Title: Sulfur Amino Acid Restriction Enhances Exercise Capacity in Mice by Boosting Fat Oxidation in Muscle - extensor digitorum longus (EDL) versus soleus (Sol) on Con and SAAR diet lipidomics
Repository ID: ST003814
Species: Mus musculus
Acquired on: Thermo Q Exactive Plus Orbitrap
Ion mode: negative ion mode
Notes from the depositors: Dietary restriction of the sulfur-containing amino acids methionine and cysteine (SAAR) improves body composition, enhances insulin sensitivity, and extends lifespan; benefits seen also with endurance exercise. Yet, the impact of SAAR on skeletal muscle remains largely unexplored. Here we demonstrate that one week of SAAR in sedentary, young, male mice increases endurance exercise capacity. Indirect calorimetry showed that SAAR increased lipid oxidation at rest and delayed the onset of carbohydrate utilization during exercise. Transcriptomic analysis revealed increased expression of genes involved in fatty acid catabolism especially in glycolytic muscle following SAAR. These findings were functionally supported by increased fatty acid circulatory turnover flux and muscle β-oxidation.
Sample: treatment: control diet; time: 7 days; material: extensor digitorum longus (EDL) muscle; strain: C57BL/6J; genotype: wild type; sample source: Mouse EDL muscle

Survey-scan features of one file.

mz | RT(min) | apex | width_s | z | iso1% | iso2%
467.302 | 10.99 | 8.1e4 | 8 | - | - | -
539.468 | 11.01 | 1.8e5 | 14 | 1 | 27 | -
435.314 | 11.01 | 1.3e5 | 14 | - | - | -
250.145 | 11.01 | 1.2e5 | 21 | - | - | -
339.291 | 11.01 | 9.5e4 | 20 | - | - | -
377.086 | 11.01 | 8.8e4 | 61 | - | - | -
216.881 | 11.01 | 8.1e4 | 24 | - | - | -
637.542 | 11.01 | 7.4e4 | 42 | - | - | -
307.264 | 11.01 | 7.1e4 | 17 | - | - | -
317.161 | 11.01 | 7.1e4 | 35 | - | - | -
832.564 | 11.03 | 9.5e4 | 20 | - | - | -
249.150 | 11.03 | 9.2e4 | 65 | - | - | -
857.593 | 11.03 | 9.0e4 | 8 | - | - | -
551.338 | 11.06 | 2.8e5 | 21 | 1 | 39 | -
880.571 | 11.06 | 2.7e5 | 11 | 1 | 59 | 22
523.473 | 11.06 | 1.5e5 | 16 | 1 | 41 | -
779.590 | 11.06 | 1.3e5 | 62 | - | - | -
554.313 | 11.06 | 1.2e5 | 10 | 1 | 29 | -
471.333 | 11.06 | 7.7e4 | 13 | - | - | -
761.591 | 11.06 | 7.4e4 | 13 | - | - | -
527.293 | 11.06 | 7.1e4 | 11 | - | - | -
680.979 | 11.06 | 6.5e4 | 62 | - | - | -
897.479 | 11.06 | 6.4e4 | 7 | - | - | -
435.384 | 11.08 | 1.9e5 | 11 | 1 | 33 | -
878.556 | 11.08 | 8.3e4 | 20 | - | - | -
381.338 | 11.10 | 1.6e5 | 27 | 1 | 23 | -
485.231 | 11.10 | 1.4e5 | 8 | 1 | 33 | 37
459.327 | 11.10 | 1.3e5 | 20 | - | - | -
493.345 | 11.10 | 9.8e4 | 8 | - | - | -
567.499 | 11.10 | 8.1e4 | 14 | - | - | -
626.272 | 11.13 | 3.4e5 | 10 | 1 | 27 | -
898.577 | 11.13 | 3.3e5 | 27 | 1 | 40 | 15
449.255 | 11.13 | 2.7e5 | 10 | 1 | 29 | -
457.369 | 11.13 | 2.2e5 | 10 | 1 | 33 | -
395.353 | 11.13 | 1.5e5 | 11 | - | - | -
467.447 | 11.13 | 1.5e5 | 13 | 1 | 29 | -
541.501 | 11.13 | 1.1e5 | 10 | 1 | 54 | -
791.451 | 11.13 | 1.0e5 | 10 | 1 | 49 | -
827.428 | 11.13 | 9.9e4 | 10 | - | - | -
830.556 | 11.13 | 9.1e4 | 11 | - | - | -
327.291 | 11.13 | 8.1e4 | 10 | - | - | -
609.510 | 11.13 | 8.0e4 | 24 | - | - | -
579.500 | 11.13 | 7.8e4 | 21 | - | - | -
854.449 | 11.13 | 7.1e4 | 8 | - | - | -
829.426 | 11.13 | 7.0e4 | 7 | - | - | -
872.566 | 11.15 | 5.3e5 | 11 | 1 | 49 | -
385.186 | 11.15 | 2.0e5 | 10 | - | - | -
344.286 | 11.15 | 1.5e5 | 9 | - | - | -
537.489 | 11.15 | 1.5e5 | 10 | 1 | 40 | -
579.393 | 11.15 | 9.7e4 | 20 | - | - | -
292.025 | 11.15 | 9.1e4 | 60 | - | - | -
319.264 | 11.15 | 8.7e4 | 40 | - | - | -
347.258 | 11.15 | 8.6e4 | 9 | - | - | -
488.331 | 11.15 | 7.0e4 | 54 | - | - | -
321.280 | 11.15 | 6.6e4 | 26 | - | - | -
313.239 | 11.15 | 6.4e4 | 62 | - | - | -
466.369 | 11.17 | 4.4e5 | 10 | 1 | 38 | -
567.518 | 11.17 | 1.4e5 | 9 | - | - | -
445.256 | 11.17 | 1.3e5 | 11 | - | - | -
563.505 | 11.17 | 1.0e5 | 14 | - | - | -
529.366 | 11.17 | 8.4e4 | 9 | - | - | -
511.274 | 11.17 | 8.4e4 | 9 | - | - | -
213.186 | 11.17 | 8.0e4 | 60 | - | - | -
399.215 | 11.17 | 7.4e4 | 9 | - | - | -
617.382 | 11.17 | 7.3e4 | 9 | - | - | -
554.386 | 11.17 | 6.8e4 | 10 | - | - | -
922.581 | 11.17 | 6.3e4 | 16 | 1 | 64 | -
794.498 | 11.20 | 4.9e5 | 16 | 1 | 44 | -
874.580 | 11.20 | 1.7e5 | 28 | 1 | 54 | -
399.252 | 11.20 | 1.2e5 | 24 | - | - | -
638.441 | 11.20 | 1.1e5 | 9 | 1 | 42 | -
387.026 | 11.20 | 1.0e5 | 57 | - | - | -
981.861 | 11.20 | 8.9e4 | 14 | 1 | 86 | -
615.443 | 11.22 | 1.0e5 | 7 | - | - | -
355.265 | 11.22 | 9.1e4 | 11 | - | - | -
302.221 | 11.22 | 6.9e4 | 31 | - | - | -
455.353 | 11.27 | 7.2e4 | 14 | - | - | -
463.318 | 11.27 | 7.0e4 | 9 | - | - | -
796.510 | 11.27 | 6.7e4 | 40 | - | - | -
239.060 | 11.29 | 2.4e5 | 10 | - | - | -
463.416 | 11.29 | 1.7e5 | 23 | 1 | 35 | -
418.297 | 11.29 | 1.6e5 | 10 | 1 | 25 | -
710.012 | 11.29 | 8.3e4 | 64 | - | - | -
310.275 | 11.29 | 8.3e4 | 9 | - | - | -
605.406 | 11.29 | 7.8e4 | 11 | 1 | 52 | -
983.566 | 11.29 | 7.0e4 | 9 | 1 | 66 | 54
495.442 | 11.32 | 5.5e5 | 10 | 1 | 36 | -
223.029 | 11.32 | 5.3e5 | 10 | - | - | -
820.187 | 11.32 | 2.3e5 | 10 | 1 | 68 | 63
468.089 | 11.32 | 1.7e5 | 11 | 1 | 30 | 57
306.252 | 11.32 | 1.6e5 | 10 | - | - | -
793.169 | 11.32 | 1.3e5 | 9 | 1 | 68 | 98
224.028 | 11.32 | 8.1e4 | 10 | - | - | -
501.408 | 11.34 | 1.8e5 | 11 | 1 | 35 | 26
528.427 | 11.34 | 1.4e5 | 11 | 1 | 37 | -
547.434 | 11.34 | 7.2e4 | 10 | - | - | -
331.265 | 11.36 | 5.2e5 | 10 | 1 | 25 | -
535.473 | 11.39 | 2.7e5 | 17 | 1 | 45 | -
865.503 | 11.39 | 2.2e5 | 11 | 1 | 52 | 21
769.503 | 11.39 | 1.1e5 | 10 | 1 | 55 | -
323.296 | 11.41 | 2.6e5 | 13 | 1 | 23 | -
820.514 | 11.41 | 2.0e5 | 26 | 1 | 54 | -
817.503 | 11.41 | 2.0e5 | 11 | 1 | 52 | 17
598.469 | 11.41 | 1.0e5 | 14 | - | - | -
626.272 | 11.44 | 3.3e5 | 11 | 1 | 29 | -
655.422 | 11.44 | 2.3e5 | 18 | 1 | 48 | -
389.270 | 11.44 | 1.5e5 | 11 | 1 | 31 | -
481.463 | 11.44 | 9.9e4 | 11 | 1 | 34 | -
255.822 | 11.46 | 3.5e5 | 62 | - | - | -
355.286 | 11.46 | 3.1e5 | 21 | 1 | 22 | -
432.087 | 11.46 | 8.3e4 | 7 | - | - | -
327.207 | 11.46 | 8.2e4 | 8 | - | - | -
515.258 | 11.46 | 7.6e4 | 7 | - | - | -
561.488 | 11.46 | 7.0e4 | 8 | - | - | -
780.593 | 11.46 | 6.4e4 | 55 | - | - | -
961.569 | 11.46 | 6.4e4 | 8 | 1 | 60 | -
311.296 | 11.48 | 4.2e5 | 26 | 1 | 24 | -
969.861 | 11.48 | 2.2e5 | 10 | 1 | 65 | 24
433.255 | 11.48 | 1.5e5 | 8 | - | - | -
539.505 | 11.48 | 1.1e5 | 8 | 1 | 38 | -
430.090 | 11.48 | 1.1e5 | 8 | - | - | -
255.362 | 11.48 | 6.7e4 | 31 | - | - | -
593.515 | 11.51 | 1.2e5 | 24 | 1 | 39 | -
975.547 | 11.51 | 6.7e4 | 10 | 1 | 75 | -
466.073 | 11.53 | 1.6e5 | 11 | 1 | 36 | 57
690.962 | 11.53 | 6.6e4 | 58 | - | - | -
307.265 | 11.55 | 3.7e5 | 16 | 1 | 22 | -
403.264 | 11.55 | 1.6e5 | 11 | 1 | 41 | -
221.843 | 11.55 | 1.2e5 | 60 | - | - | -
931.593 | 11.55 | 1.0e5 | 11 | 1 | 70 | -
467.411 | 11.55 | 6.9e4 | 24 | - | - | -
369.301 | 11.58 | 3.7e5 | 13 | 1 | 23 | -
509.458 | 11.58 | 1.6e5 | 11 | 1 | 39 | -
343.264 | 11.58 | 7.2e4 | 17 | - | - | -
479.447 | 11.62 | 4.2e5 | 10 | 1 | 39 | -
778.503 | 11.62 | 2.7e5 | 16 | 1 | 46 | -
623.526 | 11.65 | 1.5e5 | 21 | 1 | 43 | -
409.369 | 11.65 | 9.4e4 | 13 | 1 | 33 | -
806.534 | 11.70 | 2.3e5 | 10 | 1 | 54 | -
565.521 | 11.70 | 1.2e5 | 14 | 1 | 38 | -
259.816 | 11.70 | 1.2e5 | 61 | - | - | -
872.567 | 11.72 | 2.1e5 | 11 | 1 | 57 | -
734.311 | 11.72 | 1.8e5 | 10 | 1 | 29 | -
337.312 | 11.72 | 1.6e5 | 13 | 1 | 25 | -
345.280 | 11.74 | 5.1e5 | 16 | 1 | 25 | -
876.598 | 11.74 | 1.5e5 | 17 | 1 | 52 | -
693.472 | 11.74 | 1.4e5 | 10 | 1 | 38 | -
595.531 | 11.74 | 1.3e5 | 10 | 1 | 41 | -
743.488 | 11.79 | 7.3e4 | 14 | - | - | -
878.498 | 11.82 | 1.1e5 | 17 | 1 | 67 | -
804.518 | 11.82 | 6.8e4 | 16 | - | - | -
654.303 | 11.84 | 5.0e5 | 11 | 1 | 33 | -
896.567 | 11.84 | 3.3e5 | 11 | 1 | 54 | -
915.548 | 11.84 | 2.0e5 | 10 | 1 | 53 | 21
830.498 | 11.86 | 1.0e5 | 11 | 1 | 78 | -
677.985 | 11.86 | 8.6e4 | 60 | - | - | -
518.243 | 11.89 | 3.6e5 | 10 | 1 | 40 | 11
771.519 | 11.89 | 3.5e5 | 8 | 1 | 44 | 16
439.215 | 11.89 | 1.3e5 | 10 | 1 | 41 | -
537.251 | 11.89 | 8.4e4 | 8 | - | - | -
842.633 | 11.89 | 7.9e4 | 61 | - | - | -
454.939 | 11.89 | 7.0e4 | 6 | - | - | -
819.518 | 11.91 | 3.3e5 | 11 | 1 | 62 | 26
383.317 | 11.91 | 2.3e5 | 10 | 1 | 26 | -
385.169 | 11.91 | 1.6e5 | 8 | 1 | 25 | -
416.317 | 11.93 | 2.8e5 | 11 | 1 | 35 | -
924.597 | 11.93 | 1.6e5 | 7 | 1 | 64 | 24
469.101 | 11.93 | 1.0e5 | 8 | - | - | -
718.575 | 11.93 | 7.5e4 | 34 | - | - | -
719.488 | 11.96 | 3.9e5 | 10 | 1 | 45 | -
467.104 | 11.96 | 1.3e5 | 8 | - | - | -
463.380 | 11.96 | 1.1e5 | 10 | - | - | -
676.986 | 11.96 | 8.3e4 | 64 | - | - | -
739.519 | 11.98 | 3.4e5 | 6 | - | - | -
513.343 | 11.98 | 3.4e5 | 10 | - | - | -
880.514 | 11.98 | 3.4e5 | 22 | - | - | -
523.473 | 11.98 | 1.3e5 | 18 | - | - | -
402.338 | 11.98 | 1.2e5 | 7 | - | - | -
881.518 | 12.00 | 5.6e5 | 10 | 1 | 48 | -
402.301 | 12.00 | 4.8e5 | 8 | 1 | 30 | -
857.518 | 12.00 | 3.0e5 | 10 | - | - | -
740.521 | 12.00 | 2.6e5 | 4 | - | - | -
734.310 | 12.00 | 2.4e5 | 7 | - | - | -
647.476 | 12.00 | 1.9e5 | 15 | - | - | -
741.664 | 12.03 | 4.5e5 | 17 | - | - | -
468.186 | 12.03 | 4.2e5 | 10 | - | - | -
379.252 | 12.03 | 4.0e5 | 14 | - | - | -
482.364 | 12.03 | 3.8e5 | 7 | - | - | -
685.395 | 12.03 | 3.8e5 | 8 | - | - | -
236.105 | 12.03 | 3.2e5 | 17 | - | - | -
565.520 | 12.03 | 3.0e5 | 6 | - | - | -
483.368 | 12.03 | 2.5e5 | 6 | - | - | -
835.527 | 12.03 | 2.5e5 | 8 | - | - | -
242.176 | 12.03 | 2.4e5 | 8 | - | - | -
739.407 | 12.03 | 1.4e5 | 12 | - | - | -
353.200 | 12.05 | 5.4e5 | 7 | - | - | -
473.282 | 12.05 | 5.1e5 | 22 | - | - | -
457.144 | 12.05 | 4.9e5 | 10 | - | - | -
279.163 | 12.05 | 4.7e5 | 8 | - | - | -
299.201 | 12.05 | 4.5e5 | 15 | - | - | -
282.808 | 12.05 | 4.4e5 | 8 | - | - | -
321.210 | 12.05 | 4.0e5 | 6 | - | - | -
442.110 | 12.05 | 3.6e5 | 11 | - | - | -
699.575 | 12.05 | 3.2e5 | 4 | - | - | -
605.491 | 12.05 | 3.1e5 | 7 | - | - | -
692.401 | 12.05 | 3.0e5 | 7 | - | - | -
284.027 | 12.05 | 2.5e5 | 8 | - | - | -
245.103 | 12.05 | 2.4e5 | 8 | - | - | -
659.453 | 12.05 | 2.1e5 | 12 | - | - | -
931.593 | 12.05 | 1.9e5 | 7 | - | - | -
563.505 | 12.05 | 1.8e5 | 22 | - | - | -
271.120 | 12.05 | 1.7e5 | 7 | - | - | -
250.054 | 12.05 | 1.6e5 | 10 | - | - | -
701.500 | 12.05 | 1.4e5 | 14 | - | - | -
365.490 | 12.05 | 1.2e5 | 12 | - | - | -
257.104 | 12.05 | 1.2e5 | 14 | - | - | -
257.139 | 12.05 | 1.1e5 | 20 | - | - | -
227.129 | 12.05 | 1.0e5 | 21 | - | - | -
283.722 | 12.07 | 4.4e5 | 14 | - | - | -
493.463 | 12.07 | 3.3e5 | 10 | - | - | -
239.060 | 12.07 | 3.3e5 | 8 | - | - | -
997.765 | 12.07 | 3.2e5 | 4 | - | - | -
567.969 | 12.07 | 3.1e5 | 7 | - | - | -
349.273 | 12.07 | 3.0e5 | 8 | - | - | -
282.962 | 12.07 | 2.7e5 | 10 | - | - | -
581.515 | 12.07 | 1.7e5 | 14 | - | - | -
219.855 | 12.07 | 1.6e5 | 12 | - | - | -
694.398 | 12.07 | 1.4e5 | 7 | - | - | -
231.087 | 12.07 | 1.2e5 | 13 | - | - | -
201.113 | 12.07 | 1.2e5 | 10 | - | - | -
224.028 | 12.07 | 1.2e5 | 10 | - | - | -
229.108 | 12.07 | 8.6e4 | 13 | - | - | -
209.155 | 12.07 | 8.1e4 | 17 | - | - | -
460.145 | 12.10 | 5.5e5 | 11 | - | - | -
762.635 | 12.10 | 5.5e5 | 12 | - | - | -
381.242 | 12.10 | 5.4e5 | 10 | - | - | -
220.147 | 12.10 | 3.5e5 | 6 | - | - | -
395.244 | 12.10 | 3.4e5 | 10 | - | - | -
474.286 | 12.10 | 2.8e5 | 8 | - | - | -
221.852 | 12.10 | 2.7e5 | 11 | - | - | -
283.570 | 12.10 | 2.0e5 | 11 | - | - | -
381.229 | 12.10 | 1.1e5 | 18 | - | - | -
201.077 | 12.10 | 8.6e4 | 13 | - | - | -
754.528 | 12.12 | 4.2e5 | 11 | - | - | -
309.102 | 12.12 | 2.7e5 | 12 | - | - | -
490.147 | 12.12 | 2.4e5 | 6 | - | - | -
450.096 | 12.12 | 2.4e5 | 8 | - | - | -
488.150 | 12.12 | 2.1e5 | 15 | - | - | -
967.881 | 12.12 | 2.0e5 | 11 | 1 | 82 | -
595.530 | 12.12 | 1.9e5 | 11 | - | - | -
813.597 | 12.14 | 2.8e5 | 13 | - | - | -
223.886 | 12.14 | 2.8e5 | 12 | - | - | -
449.103 | 12.14 | 2.6e5 | 10 | - | - | -
477.431 | 12.14 | 2.4e5 | 8 | - | - | -
263.949 | 12.14 | 2.3e5 | 17 | - | - | -
509.494 | 12.14 | 2.1e5 | 13 | - | - | -
729.480 | 12.14 | 2.1e5 | 7 | - | - | -
421.299 | 12.14 | 2.0e5 | 15 | - | - | -
463.346 | 12.14 | 2.0e5 | 18 | - | - | -
505.228 | 12.14 | 1.7e5 | 15 | - | - | -
423.225 | 12.17 | 4.1e5 | 7 | 1 | 44 | -
368.241 | 12.17 | 3.8e5 | 17 | - | - | -
539.504 | 12.17 | 1.8e5 | 8 | - | - | -
323.295 | 12.17 | 1.3e5 | 6 | - | - | -
241.108 | 12.17 | 1.3e5 | 6 | - | - | -
273.135 | 12.19 | 3.7e5 | 21 | - | - | -
919.881 | 12.19 | 3.6e5 | 6 | - | - | -
423.384 | 12.19 | 1.5e5 | 20 | - | - | -
806.498 | 12.21 | 5.7e5 | 11 | 1 | 58 | -
745.610 | 12.21 | 4.4e5 | 11 | - | - | -
907.534 | 12.21 | 3.1e5 | 10 | - | - | -
451.343 | 12.21 | 2.9e5 | 10 | 1 | 24 | -
734.310 | 12.21 | 2.4e5 | 11 | 1 | 25 | -
834.526 | 12.21 | 1.4e5 | 31 | - | - | -
621.372 | 12.21 | 1.3e5 | 8 | 1 | 53 | -
872.566 | 12.21 | 1.3e5 | 7 | - | - | -
814.601 | 12.21 | 1.2e5 | 8 | - | - | -
560.447 | 12.21 | 9.3e4 | 6 | - | - | -
300.205 | 12.21 | 6.7e4 | 23 | - | - | -
831.557 | 12.21 | 6.4e4 | 17 | - | - | -
494.401 | 12.24 | 3.8e5 | 10 | 1 | 43 | -
795.593 | 12.24 | 2.8e5 | 15 | 1 | 60 | -
615.443 | 12.24 | 1.4e5 | 8 | - | - | -
816.520 | 12.24 | 1.4e5 | 7 | - | - | -
924.597 | 12.24 | 1.0e5 | 6 | - | - | -
259.816 | 12.24 | 1.0e5 | 38 | - | - | -
725.643 | 12.24 | 1.0e5 | 7 | - | - | -
621.547 | 12.24 | 8.9e4 | 10 | - | - | -
582.416 | 12.24 | 8.8e4 | 8 | - | - | -
499.364 | 12.24 | 8.7e4 | 8 | - | - | -
595.567 | 12.24 | 6.7e4 | 6 | - | - | -
257.819 | 12.26 | 2.5e5 | 39 | - | - | -
283.119 | 12.26 | 2.1e5 | 8 | - | - | -
666.472 | 12.26 | 1.6e5 | 7 | - | - | -
987.620 | 12.26 | 1.4e5 | 8 | 1 | 69 | -
201.802 | 12.26 | 1.3e5 | 48 | - | - | -
798.530 | 12.26 | 1.2e5 | 10 | 1 | 52 | -
750.305 | 12.26 | 9.4e4 | 10 | - | - | -
484.343 | 12.26 | 7.7e4 | 7 | - | - | -
241.181 | 12.26 | 6.6e4 | 53 | - | - | -
466.309 | 12.26 | 6.5e4 | 44 | - | - | -
295.264 | 12.28 | 2.3e5 | 10 | - | - | -
939.849 | 12.28 | 2.2e5 | 8 | 1 | 71 | -
793.503 | 12.28 | 2.1e5 | 10 | 1 | 48 | -
393.299 | 12.28 | 1.1e5 | 10 | - | - | -
818.517 | 12.28 | 9.3e4 | 10 | - | - | -
597.564 | 12.31 | 2.2e5 | 8 | 1 | 35 | -
701.584 | 12.31 | 1.7e5 | 13 | 1 | 51 | -
809.518 | 12.31 | 1.4e5 | 11 | - | - | -
859.536 | 12.31 | 1.3e5 | 15 | - | - | -
769.572 | 12.31 | 9.5e4 | 13 | - | - | -
797.603 | 12.31 | 8.8e4 | 13 | - | - | -
221.843 | 12.31 | 8.6e4 | 37 | - | - | -
234.976 | 12.31 | 8.1e4 | 39 | - | - | -
790.504 | 12.33 | 3.5e5 | 11 | 1 | 46 | 12
951.525 | 12.33 | 1.6e5 | 10 | 1 | 60 | 40
337.236 | 12.33 | 1.5e5 | 63 | - | - | -
369.210 | 12.33 | 1.2e5 | 8 | - | - | -
858.528 | 12.33 | 1.1e5 | 17 | - | - | -
769.503 | 12.33 | 1.1e5 | 11 | 1 | 53 | -
359.296 | 12.33 | 9.9e4 | 17 | - | - | -
419.297 | 12.33 | 8.2e4 | 10 | - | - | -
651.557 | 12.33 | 7.1e4 | 44 | - | - | -
967.756 | 12.33 | 7.1e4 | 10 | 1 | 58 | -
804.519 | 12.35 | 4.9e5 | 11 | 1 | 49 | -
372.317 | 12.35 | 4.6e5 | 10 | - | - | -
732.295 | 12.35 | 3.3e5 | 8 | 1 | 34 | -
413.217 | 12.35 | 2.1e5 | 11 | 1 | 29 | -
454.265 | 12.35 | 1.4e5 | 8 | - | - | -
904.571 | 12.35 | 1.4e5 | 11 | - | - | -
375.289 | 12.35 | 1.3e5 | 8 | - | - | -
427.246 | 12.35 | 1.3e5 | 8 | - | - | -
600.485 | 12.35 | 1.1e5 | 8 | - | - | -
496.312 | 12.35 | 9.6e4 | 10 | - | - | -
808.509 | 12.35 | 8.2e4 | 23 | - | - | -
526.252 | 12.35 | 8.0e4 | 56 | - | - | -
868.533 | 12.35 | 7.9e4 | 10 | - | - | -
387.309 | 12.35 | 7.4e4 | 7 | - | - | -
387.026 | 12.35 | 6.9e4 | 37 | - | - | -
219.845 | 12.38 | 1.1e5 | 41 | - | - | -
690.962 | 12.38 | 7.4e4 | 53 | - | - | -
639.262 | 12.38 | 6.6e4 | 7 | - | - | -
577.521 | 12.40 | 2.8e5 | 16 | 1 | 46 | -
773.535 | 12.40 | 2.6e5 | 11 | 1 | 73 | 27
570.474 | 12.40 | 2.4e5 | 10 | 1 | 42 | -
543.455 | 12.40 | 2.0e5 | 10 | 1 | 35 | 31
589.482 | 12.40 | 6.7e4 | 7 | - | - | -
832.514 | 12.42 | 4.1e5 | 17 | 1 | 58 | -
484.306 | 12.42 | 2.7e5 | 10 | 1 | 33 | -
383.317 | 12.42 | 2.7e5 | 11 | 1 | 29 | -
810.529 | 12.42 | 2.5e5 | 14 | 1 | 45 | -
909.551 | 12.42 | 1.1e5 | 11 | 1 | 38 | -
640.516 | 12.42 | 8.7e4 | 14 | - | - | -
446.328 | 12.42 | 7.7e4 | 11 | - | - | -
292.025 | 12.42 | 7.5e4 | 62 | - | - | -
733.503 | 12.42 | 7.3e4 | 10 | - | - | -
446.364 | 12.45 | 3.7e5 | 10 | 1 | 40 | -
896.568 | 12.47 | 2.4e5 | 10 | 1 | 61 | -
255.822 | 12.47 | 2.3e5 | 41 | - | - | -
771.519 | 12.47 | 2.3e5 | 16 | 1 | 48 | -
820.516 | 12.47 | 2.0e5 | 14 | 1 | 53 | -
422.320 | 12.47 | 2.0e5 | 8 | 1 | 25 | 31
523.509 | 12.47 | 9.3e4 | 11 | 1 | 36 | -
871.535 | 12.47 | 6.8e4 | 10 | 1 | 56 | -
464.294 | 12.47 | 6.6e4 | 8 | - | - | -
882.529 | 12.49 | 3.9e5 | 16 | - | - | -
795.519 | 12.49 | 2.1e5 | 10 | 1 | 52 | -
417.301 | 12.49 | 1.9e5 | 10 | - | - | -
816.519 | 12.49 | 1.8e5 | 11 | 1 | 48 | 24
605.377 | 12.49 | 1.2e5 | 10 | 1 | 48 | -
449.255 | 12.49 | 9.6e4 | 23 | - | - | -
655.422 | 12.52 | 1.8e5 | 11 | 1 | 36 | -
930.586 | 12.52 | 1.4e5 | 11 | 1 | 79 | -
997.582 | 12.52 | 1.2e5 | 8 | 1 | 53 | -
709.433 | 12.52 | 1.2e5 | 10 | - | - | -
835.535 | 12.54 | 5.0e5 | 16 | - | - | -
830.534 | 12.54 | 2.4e5 | 10 | 1 | 45 | -
806.535 | 12.54 | 1.5e5 | 20 | 1 | 55 | -
778.595 | 12.54 | 9.6e4 | 25 | - | - | -
738.486 | 12.57 | 2.2e5 | 13 | 1 | 49 | 33
575.235 | 12.57 | 8.2e4 | 8 | - | - | -
844.533 | 12.59 | 4.1e5 | 13 | 1 | 45 | 31
721.647 | 12.59 | 3.2e5 | 13 | 1 | 46 | -
724.622 | 12.59 | 3.0e5 | 14 | 1 | 37 | -
697.603 | 12.59 | 2.0e5 | 14 | - | - | -
551.504 | 12.59 | 1.5e5 | 11 | 1 | 45 | -
940.548 | 12.59 | 1.5e5 | 16 | 1 | 54 | 64
364.322 | 12.59 | 1.4e5 | 10 | - | - | -
926.535 | 12.59 | 1.0e5 | 13 | 1 | 46 | -
688.493 | 12.59 | 9.7e4 | 10 | - | - | -
283.109 | 12.59 | 8.7e4 | 18 | - | - | -
634.446 | 12.59 | 7.1e4 | 10 | - | - | -
549.379 | 12.59 | 6.8e4 | 7 | - | - | -
434.309 | 12.61 | 4.2e5 | 10 | 1 | 30 | -
365.343 | 12.61 | 2.4e5 | 11 | 1 | 29 | -
635.563 | 12.61 | 1.3e5 | 23 | 1 | 47 | -
335.296 | 12.64 | 7.5e4 | 11 | - | - | -
794.498 | 12.64 | 6.8e4 | 8 | - | - | -
521.494 | 12.66 | 3.3e5 | 11 | 1 | 45 | -
734.311 | 12.66 | 3.1e5 | 10 | 1 | 34 | -
